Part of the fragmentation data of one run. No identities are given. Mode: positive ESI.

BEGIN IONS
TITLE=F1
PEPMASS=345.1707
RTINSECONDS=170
70.032 17
72.047 13
79.022 18
86.065 61
87.013 19
95.030 24
103.025 16
105.041 467
106.044 34
110.043 12
120.054 18
129.077 16
136.050 13
137.045 52
160.054 14
177.080 10
181.076 70
182.083 16
185.143 27
199.103 39
200.107 13
211.124 13
223.090 81
229.139 22
230.140 15
231.151 16
241.112 23
259.130 135
260.134 22
285.147 17
297.186 10
327.159 10
343.161 10
343.211 32
345.171 999
END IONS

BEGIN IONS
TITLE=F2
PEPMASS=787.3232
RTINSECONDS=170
119.022 50
121.038 30
134.034 42
136.050 999
137.053 88
162.032 103
165.032 29
180.045 171
181.048 23
182.060 95
208.042 203
209.045 26
224.090 41
235.127 42
237.075 94
254.103 24
264.108 53
281.136 937
282.099 432
282.139 160
283.103 81
310.095 26
328.106 250
329.111 43
372.167 32
400.145 28
446.154 29
463.181 172
464.185 57
787.322 95
END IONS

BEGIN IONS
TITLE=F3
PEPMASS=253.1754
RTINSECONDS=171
87.012 10
95.030 24
97.046 57
105.041 41
109.048 12
110.054 17
123.065 422
124.069 47
137.045 17
137.082 46
138.089 15
141.045 9
144.053 10
151.062 11
151.099 31
156.080 9
165.080 233
165.115 24
166.082 23
166.121 9
167.131 59
179.133 13
181.075 25
182.078 9
183.091 299
184.095 21
193.150 149
194.155 20
235.164 16
251.160 45
253.175 999
END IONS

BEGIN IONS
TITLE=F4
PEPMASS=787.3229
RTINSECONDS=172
91.023 27
119.022 51
121.037 38
134.034 52
136.050 999
137.054 94
162.032 127
165.032 34
180.044 161
181.048 31
182.060 98
208.041 193
209.044 25
209.077 25
215.123 23
224.089 40
235.127 52
236.110 22
237.074 81
254.102 23
257.134 35
264.108 49
281.136 839
282.099 414
282.139 157
283.102 79
310.094 27
328.106 226
329.110 54
372.167 76
373.168 27
400.144 27
446.153 24
463.181 165
464.184 45
787.320 64
END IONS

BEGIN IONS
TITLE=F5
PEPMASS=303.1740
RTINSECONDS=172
83.028 40
93.014 32
95.030 31
105.040 26
109.035 24
110.043 450
111.045 26
156.053 21
234.160 35
239.154 227
240.153 29
248.160 450
249.162 36
257.165 999
258.171 76
271.164 32
280.170 216
END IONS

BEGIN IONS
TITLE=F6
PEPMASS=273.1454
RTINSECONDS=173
79.021 39
103.024 51
105.041 999
106.044 72
109.047 39
144.057 21
151.064 22
169.075 26
174.106 34
175.114 23
213.120 829
214.124 104
227.137 21
255.134 396
256.136 56
271.165 79
273.145 530
END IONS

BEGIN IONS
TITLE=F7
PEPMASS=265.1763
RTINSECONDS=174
91.023 14
94.034 10
105.041 20
106.038 13
107.057 12
110.043 18
120.053 19
135.066 418
136.036 12
136.070 50
137.083 11
144.057 18
149.082 50
150.090 31
151.097 13
177.081 201
178.085 10
179.095 11
179.131 13
190.104 21
191.134 20
193.079 11
195.093 141
196.097 11
208.113 32
221.069 11
239.078 28
249.096 15
257.091 11
263.159 13
265.176 999
END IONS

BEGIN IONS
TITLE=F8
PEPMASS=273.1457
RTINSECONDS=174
77.008 32
86.065 31
91.023 53
95.029 41
97.045 30
103.024 98
105.041 999
106.043 68
120.054 48
127.006 54
131.057 37
132.054 49
133.075 40
135.078 40
137.075 36
144.057 92
149.083 204
150.085 31
154.099 29
160.055 49
160.091 108
164.976 43
167.097 42
168.056 31
172.112 32
174.105 292
175.113 167
176.121 31
188.124 50
213.120 390
214.119 46
227.135 48
228.179 60
255.133 198
271.132 45
271.166 581
END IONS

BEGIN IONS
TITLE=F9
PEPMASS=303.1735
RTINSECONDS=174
84.047 63
95.028 50
98.029 67
105.041 499
106.044 56
110.043 459
116.042 50
120.054 115
129.078 56
130.038 87
134.070 53
137.021 69
144.019 120
144.056 263
148.089 136
160.052 76
160.088 74
170.040 97
172.088 45
181.077 71
185.078 61
200.108 46
234.162 82
239.102 99
239.152 164
241.118 99
241.156 76
248.160 420
257.112 264
257.166 999
258.171 70
259.129 371
280.170 154
301.142 177
301.171 288
301.233 57
END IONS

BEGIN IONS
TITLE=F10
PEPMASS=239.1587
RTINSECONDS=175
97.046 100
109.047 128
115.026 22
117.042 62
123.064 117
143.048 86
144.056 999
145.059 98
151.063 59
155.038 22
169.075 34
179.133 484
180.136 67
221.147 183
222.147 21
237.142 35
239.158 153
END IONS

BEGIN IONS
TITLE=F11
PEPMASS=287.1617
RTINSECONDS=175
79.022 27
103.024 40
105.041 709
106.044 53
123.064 169
124.070 26
137.082 18
144.057 22
151.099 22
165.080 158
166.083 15
183.091 30
201.118 25
227.137 70
228.179 46
285.147 17
287.162 999
END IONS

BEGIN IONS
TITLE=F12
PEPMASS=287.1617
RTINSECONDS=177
79.022 36
103.025 75
105.041 999
106.044 59
123.064 225
124.069 34
144.056 55
151.099 21
165.080 153
183.092 40
199.105 22
201.119 117
227.136 65
228.179 97
285.146 36
285.187 21
287.162 964
END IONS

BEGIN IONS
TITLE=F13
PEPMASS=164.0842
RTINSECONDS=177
77.005 104
79.021 125
95.019 38
103.025 310
104.030 22
105.016 93
105.041 999
106.044 59
END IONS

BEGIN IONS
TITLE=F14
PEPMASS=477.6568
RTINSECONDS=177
110.043 206
119.022 97
134.034 345
135.038 54
136.014 376
136.050 283
147.020 83
156.052 56
162.032 143
166.039 132
166.074 48
167.071 219
180.045 51
182.024 877
183.027 96
195.068 317
204.057 62
208.005 52
211.100 178
217.043 68
221.086 52
222.069 253
239.097 999
240.099 117
301.117 62
308.045 50
319.128 316
320.058 55
320.131 66
328.069 105
354.050 99
356.067 55
402.170 93
420.180 725
421.183 150
475.321 73
END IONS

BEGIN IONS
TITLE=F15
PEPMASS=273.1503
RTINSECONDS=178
79.021 38
84.048 33
86.063 46
95.054 49
103.025 66
105.041 999
106.044 59
107.032 51
109.046 36
110.042 43
120.053 30
130.038 52
137.082 44
144.056 97
147.080 67
151.063 72
154.099 27
159.067 28
160.051 41
160.091 40
172.091 32
172.109 29
181.149 48
185.080 26
187.102 57
188.104 35
199.102 38
212.102 31
213.121 112
214.116 43
228.176 85
255.134 320
256.133 58
258.173 31
271.131 128
273.148 624
END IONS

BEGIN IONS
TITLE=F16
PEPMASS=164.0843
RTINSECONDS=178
77.006 123
79.021 157
95.018 70
103.025 230
104.028 25
105.015 77
105.041 999
106.044 49
120.054 21
130.040 31
144.057 32
END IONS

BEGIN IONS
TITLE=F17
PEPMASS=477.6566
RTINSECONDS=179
86.065 127
110.042 375
119.021 141
120.053 122
129.076 98
134.035 329
136.014 370
136.050 631
137.053 113
147.020 96
150.041 84
156.052 81
162.032 394
166.037 211
167.070 161
178.065 167
180.045 124
182.024 926
183.028 95
183.128 97
185.078 111
195.069 425
208.042 108
211.101 206
217.045 95
222.070 197
239.097 999
240.099 93
281.135 153
282.095 92
293.207 80
319.130 316
323.151 148
354.053 83
420.182 545
421.184 118
END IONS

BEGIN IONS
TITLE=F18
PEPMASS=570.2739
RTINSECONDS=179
86.065 61
110.041 65
116.041 49
120.053 67
129.075 70
136.051 63
183.130 39
184.070 999
185.074 203
186.067 44
186.084 62
187.065 51
197.110 40
199.161 50
215.122 51
227.095 40
229.114 40
229.133 40
230.112 36
243.118 91
244.117 32
247.128 178
248.129 37
273.091 44
281.115 41
291.104 100
341.176 83
342.186 102
343.191 46
352.165 71
467.208 164
468.208 62
526.281 995
527.283 308
528.286 66
568.232 37
END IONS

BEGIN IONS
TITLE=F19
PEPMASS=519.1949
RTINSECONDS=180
107.021 178
110.043 124
121.038 54
129.076 79
134.034 111
136.050 777
137.054 80
161.069 114
162.032 417
163.035 43
166.039 111
167.071 207
188.014 43
195.067 246
211.100 139
219.057 47
221.084 54
222.069 178
232.113 41
239.097 999
240.101 115
273.121 41
280.082 88
282.099 604
283.103 167
295.094 59
301.117 60
308.080 92
311.112 97
323.091 57
325.108 107
351.088 149
369.099 50
402.170 219
403.173 44
448.177 133
END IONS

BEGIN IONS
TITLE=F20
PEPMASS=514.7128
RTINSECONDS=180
84.049 50
107.020 210
119.022 60
121.037 51
129.076 775
130.078 58
134.034 130
136.050 999
137.054 107
162.032 530
163.035 49
188.014 61
212.121 99
219.059 74
230.133 571
231.136 100
239.097 115
247.127 52
280.083 113
282.098 917
283.102 170
295.094 64
308.080 138
310.095 53
311.111 360
312.116 59
320.149 85
323.092 83
325.107 209
351.088 205
352.092 61
369.098 59
375.195 66
393.205 245
394.209 59
439.213 88
END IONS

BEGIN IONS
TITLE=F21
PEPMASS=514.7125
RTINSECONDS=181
84.049 71
107.020 226
119.022 52
121.037 44
129.076 713
130.079 61
134.034 132
136.050 999
137.053 109
147.020 50
148.036 37
162.032 473
163.035 52
188.013 41
212.121 86
213.104 53
219.060 56
230.133 496
231.135 54
239.099 44
280.084 97
282.099 666
283.102 129
295.095 50
308.079 92
311.112 285
312.114 43
320.148 87
323.091 51
325.107 160
351.087 145
369.099 43
375.194 64
393.205 174
394.208 42
439.215 61
END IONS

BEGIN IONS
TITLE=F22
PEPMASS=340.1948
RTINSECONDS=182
99.990 21
105.041 31
110.042 37
125.998 222
127.005 489
128.009 28
129.002 24
135.065 78
143.003 29
144.056 458
145.059 35
147.058 31
157.043 32
160.052 24
177.081 150
185.077 999
186.081 120
187.073 44
190.102 107
195.093 293
196.094 44
237.125 167
296.202 153
297.217 56
338.176 99
END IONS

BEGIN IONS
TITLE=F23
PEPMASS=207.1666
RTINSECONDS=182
79.022 24
95.030 43
96.037 28
103.026 33
105.041 238
106.043 32
137.082 982
138.085 80
144.056 83
149.081 35
205.150 58
207.167 999
END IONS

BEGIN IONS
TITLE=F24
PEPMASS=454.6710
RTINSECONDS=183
107.020 242
110.043 307
119.022 82
121.037 58
122.044 75
134.034 138
136.050 904
137.053 90
138.041 54
162.032 556
163.035 68
166.038 182
167.070 350
188.014 59
193.089 65
195.068 362
204.058 55
211.101 202
219.059 63
221.085 77
222.070 245
239.097 999
240.100 129
257.109 59
280.083 99
282.099 495
283.102 109
301.117 58
308.080 75
319.129 367
320.132 63
325.107 90
351.088 98
402.170 62
420.181 548
421.184 138
END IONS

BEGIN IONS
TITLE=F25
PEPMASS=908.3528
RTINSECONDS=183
110.043 75
122.044 17
166.039 72
167.070 124
178.040 18
193.089 24
195.068 187
196.070 18
204.058 27
211.100 121
221.086 33
222.070 150
223.073 17
239.097 844
240.101 107
257.110 45
282.099 44
319.129 112
402.171 26
420.181 394
421.183 90
807.303 108
808.305 47
890.341 29
908.352 999
END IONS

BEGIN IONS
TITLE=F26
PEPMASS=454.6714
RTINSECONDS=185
107.020 289
110.043 363
119.022 95
121.038 74
122.044 99
134.034 162
136.050 987
137.053 110
138.041 65
147.019 60
162.032 575
163.036 63
166.038 160
166.074 62
167.070 388
188.014 66
195.068 393
204.057 77
211.101 205
222.069 237
239.097 999
240.100 138
257.108 69
280.083 97
282.099 550
283.103 109
295.096 68
308.080 74
319.129 376
320.132 63
323.093 61
325.106 91
351.088 87
402.171 65
420.182 486
421.184 146
END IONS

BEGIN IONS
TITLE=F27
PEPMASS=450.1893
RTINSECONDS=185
84.050 69
107.020 255
110.043 111
119.021 84
129.076 999
130.079 68
134.034 125
136.050 937
148.982 77
159.068 70
161.069 81
162.032 539
166.038 67
167.069 75
170.037 62
195.069 75
211.098 65
212.121 90
219.059 65
220.025 72
230.133 421
232.111 80
239.097 248
280.085 114
282.099 429
283.103 82
295.095 77
308.078 77
310.164 135
319.126 95
325.108 98
351.086 131
411.217 324
412.220 76
420.180 129
448.273 73
END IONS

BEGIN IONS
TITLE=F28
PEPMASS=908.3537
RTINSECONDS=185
110.042 62
129.076 37
136.047 70
166.039 121
167.070 109
168.072 42
195.067 241
204.063 47
211.099 90
221.083 56
222.070 192
223.071 43
229.134 58
239.097 904
240.099 109
244.111 88
257.111 65
268.155 39
282.097 92
310.096 37
319.128 182
320.132 38
325.108 42
326.160 50
401.212 41
402.168 39
420.181 426
421.186 75
422.186 44
807.308 143
808.301 63
809.308 37
904.499 36
905.510 51
906.484 48
908.352 999
END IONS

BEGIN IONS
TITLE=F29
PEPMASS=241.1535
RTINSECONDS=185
77.006 10
79.021 11
95.028 22
98.030 12
103.025 31
105.015 15
105.041 478
106.044 30
109.047 22
130.039 10
137.082 199
138.086 12
144.056 24
145.054 11
149.084 36
150.090 75
151.096 20
165.116 62
170.050 13
172.064 38
183.132 11
198.047 55
216.058 22
239.071 15
239.139 20
239.195 25
241.154 999
END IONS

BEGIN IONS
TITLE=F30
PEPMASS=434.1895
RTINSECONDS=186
99.050 54
105.040 59
109.072 46
114.009 56
120.054 138
127.085 147
129.040 63
130.023 97
134.001 267
136.050 79
142.009 68
144.056 100
146.036 71
146.071 48
147.094 67
157.079 45
159.061 999
160.018 281
160.063 109
161.069 46
161.998 215
179.027 245
184.092 77
185.078 91
200.992 160
202.105 181
223.057 109
233.041 89
266.161 62
268.122 45
287.128 267
288.129 49
294.157 130
312.168 324
313.171 45
359.152 117
END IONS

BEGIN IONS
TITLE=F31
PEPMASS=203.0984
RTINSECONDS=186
91.024 22
105.040 92
115.026 49
117.042 107
128.025 24
143.048 160
144.056 999
145.058 79
155.037 64
END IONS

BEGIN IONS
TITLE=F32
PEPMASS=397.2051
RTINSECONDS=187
86.065 23
95.054 24
103.025 23
105.041 317
106.044 21
110.041 21
112.083 29
114.075 33
120.053 21
121.044 18
128.042 20
136.050 53
144.056 92
148.088 47
156.053 23
162.034 25
165.037 23
183.130 23
184.054 22
185.077 25
201.083 24
215.100 148
237.105 29
241.136 23
245.113 26
248.153 23
255.116 28
257.114 52
258.114 23
275.124 28
277.158 23
283.150 34
319.168 37
320.165 19
395.246 57
397.205 999
END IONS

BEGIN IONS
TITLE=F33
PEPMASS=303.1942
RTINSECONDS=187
103.025 49
105.040 563
106.043 61
109.072 60
110.043 105
112.084 58
114.100 170
130.039 91
132.055 125
136.035 62
142.040 67
144.057 65
146.070 85
149.083 51
156.114 68
158.039 111
159.067 56
160.052 765
161.056 73
173.083 50
175.099 60
179.098 57
186.071 229
187.070 53
194.079 56
199.107 56
215.099 65
239.075 56
241.152 88
242.194 77
254.102 48
259.166 285
260.166 61
285.184 76
301.179 412
303.194 999
END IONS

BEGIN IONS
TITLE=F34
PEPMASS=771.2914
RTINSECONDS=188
107.020 100
119.022 40
120.038 136
134.034 55
136.050 925
137.053 65
162.032 450
219.059 105
224.075 71
236.075 81
263.088 128
264.077 40
280.082 47
281.099 550
282.099 841
283.103 154
286.094 268
287.097 57
298.094 46
308.080 119
310.095 153
323.092 53
325.107 999
326.111 218
351.088 261
352.091 58
445.169 58
452.139 142
453.145 43
470.151 129
471.151 260
472.154 82
572.202 210
573.204 76
590.211 79
771.292 36
END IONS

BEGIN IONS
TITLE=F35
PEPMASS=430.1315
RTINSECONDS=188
86.065 28
90.024 42
105.040 22
110.042 28
114.028 36
126.029 188
129.076 22
132.040 24
143.057 28
144.041 142
159.091 21
161.069 182
162.033 20
162.073 20
170.999 23
172.111 26
173.016 22
185.016 53
185.075 22
189.010 40
197.075 20
198.996 999
200.000 118
200.993 292
201.997 21
216.023 80
270.039 146
271.043 28
272.036 57
341.080 39
END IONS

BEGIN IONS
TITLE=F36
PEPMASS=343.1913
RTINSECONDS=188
79.021 92
98.030 103
103.025 59
105.040 772
106.043 66
110.043 96
118.038 67
127.004 71
130.039 98
132.018 139
132.054 216
142.039 114
143.046 63
144.056 347
145.054 71
148.087 84
156.115 60
158.036 204
160.053 999
161.055 100
166.100 65
184.112 58
185.077 125
186.086 68
187.064 111
198.996 65
252.090 62
274.143 114
279.087 105
280.088 86
282.192 127
310.104 97
325.179 107
341.190 58
341.223 72
343.192 958
END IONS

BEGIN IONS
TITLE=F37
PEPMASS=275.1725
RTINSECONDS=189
79.021 34
93.028 36
103.024 28
105.040 386
106.041 40
110.043 44
118.040 28
120.054 39
127.004 40
130.039 26
131.049 51
141.101 27
144.056 237
146.072 999
147.075 111
151.094 27
160.052 30
160.112 39
162.069 97
162.105 42
174.070 540
174.107 28
175.072 31
185.079 28
190.102 180
199.104 218
200.109 34
208.115 120
215.136 295
216.120 734
217.122 86
220.114 36
258.144 140
259.146 41
273.181 237
275.171 138
END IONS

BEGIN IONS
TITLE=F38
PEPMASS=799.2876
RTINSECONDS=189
107.020 55
121.037 30
129.076 27
134.033 56
136.050 468
137.052 24
148.034 20
162.033 245
219.057 29
229.138 26
239.095 34
245.038 23
280.085 40
282.099 999
283.103 221
295.095 30
297.108 22
308.078 72
310.095 241
311.111 356
312.115 79
323.092 45
325.107 220
326.111 52
351.088 271
352.091 67
369.099 259
370.102 60
415.142 88
471.150 41
489.160 68
490.164 21
519.256 25
624.229 37
799.283 79
END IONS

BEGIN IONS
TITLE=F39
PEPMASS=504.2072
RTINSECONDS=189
107.020 183
110.043 102
119.022 53
121.038 42
122.044 41
134.034 98
136.050 704
137.053 65
162.032 406
163.035 45
166.039 107
167.071 195
178.040 33
188.014 40
195.068 262
204.057 41
211.101 141
219.058 49
221.085 59
222.070 178
239.097 999
240.100 134
273.120 55
280.083 77
281.136 58
282.099 502
283.103 102
295.095 41
301.117 58
308.080 62
323.092 43
325.107 93
351.087 105
402.170 260
403.173 62
418.202 85
END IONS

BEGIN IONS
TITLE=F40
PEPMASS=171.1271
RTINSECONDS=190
72.011 999
73.012 22
83.053 211
89.040 129
115.030 21
171.128 202
END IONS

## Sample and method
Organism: Clitocybula atrialba
Acquired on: impact HD
Extract: methanol
Material: mushroom fruiting body tissue
Setting: wild collected, mushroom festival, rural
Project: Mount Pisgah Mushrooms 2019 Samples
